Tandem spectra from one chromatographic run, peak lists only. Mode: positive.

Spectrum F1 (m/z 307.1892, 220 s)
71.0495[0.073]; 81.0698[0.049]; 95.0493[0.042]; 95.0854[0.074]; 99.0441[0.087]; 109.0648[0.075]; 111.0804[0.045]; 123.0802[0.079]; 133.1013[0.047]; 145.1011[0.053]; 151.0755[0.057]; 163.1116[0.050]; 181.0495[0.047]; 181.0858[0.053]; 271.1713[0.042]; 289.1459[0.053]; 289.1797[0.094]; 307.1881[1.000]

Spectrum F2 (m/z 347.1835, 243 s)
81.0698[0.027]; 85.0285[0.029]; 95.0493[0.035]; 95.0858[0.042]; 105.0333[0.038]; 107.0858[0.050]; 109.1019[0.029]; 119.0854[0.040]; 121.1017[0.031]; 123.0421[0.049]; 125.0962[0.028]; 127.1110[0.032]; 133.1011[0.047]; 149.0596[0.048]; 149.0955[0.035]; 159.1169[0.027]; 205.0843[0.034]; 347.1830[1.000]

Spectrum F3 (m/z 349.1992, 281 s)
81.0701[0.025]; 93.0697[0.029]; 95.0852[0.025]; 99.0439[0.038]; 107.0858[0.036]; 109.1013[0.023]; 111.0803[0.033]; 119.0858[0.030]; 123.0806[0.037]; 125.0960[0.026]; 149.0599[0.023]; 149.0965[0.022]; 193.0841[0.026]; 193.1227[0.023]; 211.0945[0.022]; 331.1882[0.048]; 331.2252[0.025]; 349.1985[1.000]

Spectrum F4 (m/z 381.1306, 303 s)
79.0543[0.043]; 81.0703[0.042]; 83.0493[0.044]; 95.0489[0.083]; 95.0854[0.076]; 109.0645[0.056]; 109.1012[0.068]; 111.0801[0.058]; 119.0856[0.076]; 121.1009[0.046]; 123.0799[0.058]; 163.0738[0.075]; 209.1161[0.041]; 223.1304[0.066]; 235.1303[0.051]; 237.1688[0.044]; 335.2186[0.076]; 381.1333[1.000]

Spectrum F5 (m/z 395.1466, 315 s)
67.0543[0.026]; 71.0493[0.030]; 81.0701[0.037]; 93.0697[0.039]; 95.0490[0.023]; 95.0855[0.051]; 99.0439[0.023]; 107.0854[0.032]; 109.1014[0.031]; 123.0799[0.030]; 125.0961[0.068]; 137.0954[0.022]; 195.0992[0.043]; 286.7186[0.023]; 303.2348[0.024]; 335.2195[0.045]; 365.3368[0.024]; 395.1501[1.000]

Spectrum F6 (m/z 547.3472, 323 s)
55.0547[0.222]; 79.0543[0.142]; 81.0699[0.097]; 83.0857[0.239]; 97.1012[0.713]; 107.0853[0.159]; 125.0960[1.000]; 143.1064[0.192]; 153.0910[0.122]; 171.1012[0.113]; 189.1119[0.638]; 217.1429[0.130]; 227.1280[0.170]; 245.1376[0.140]; 359.2425[0.117]; 369.2270[0.195]; 387.2376[0.378]; 547.3544[0.588]

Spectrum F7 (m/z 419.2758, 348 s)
105.0335[0.106]; 149.0597[1.000]; 419.2790[0.250]

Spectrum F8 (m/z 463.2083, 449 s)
57.0704[0.086]; 68.9054[0.033]; 69.0701[0.046]; 71.0858[0.103]; 74.0988[0.030]; 85.1013[0.061]; 87.0442[0.053]; 88.9882[0.037]; 89.0596[0.115]; 91.8713[0.037]; 95.0854[0.043]; 109.1013[0.037]; 133.0862[0.065]; 298.0323[0.051]; 300.6852[0.046]; 342.1875[0.042]; 463.2088[1.000]

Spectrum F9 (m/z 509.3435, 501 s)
57.0703[0.192]; 71.0859[0.060]; 89.0597[0.147]; 132.1658[0.080]; 212.0411[0.070]; 509.3412[1.000]

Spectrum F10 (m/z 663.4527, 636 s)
57.0704[0.297]; 231.7673[0.035]; 248.2493[0.029]; 281.1100[0.031]; 327.0788[0.329]; 383.1396[0.464]; 384.3444[0.033]; 439.2039[0.601]; 495.2658[1.000]; 551.3282[0.433]; 562.9014[0.038]; 607.3911[0.175]

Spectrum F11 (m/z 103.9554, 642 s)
60.0812[0.022]; 62.9294[1.000]; 103.9548[0.019]

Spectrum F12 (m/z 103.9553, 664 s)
52.6876[0.018]; 56.8392[0.018]; 59.1454[0.018]; 60.0809[0.023]; 62.9294[1.000]; 67.5574[0.018]; 70.5862[0.019]; 78.6715[0.023]

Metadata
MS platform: Q Exactive
Method: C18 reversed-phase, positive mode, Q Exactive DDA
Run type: blank
Data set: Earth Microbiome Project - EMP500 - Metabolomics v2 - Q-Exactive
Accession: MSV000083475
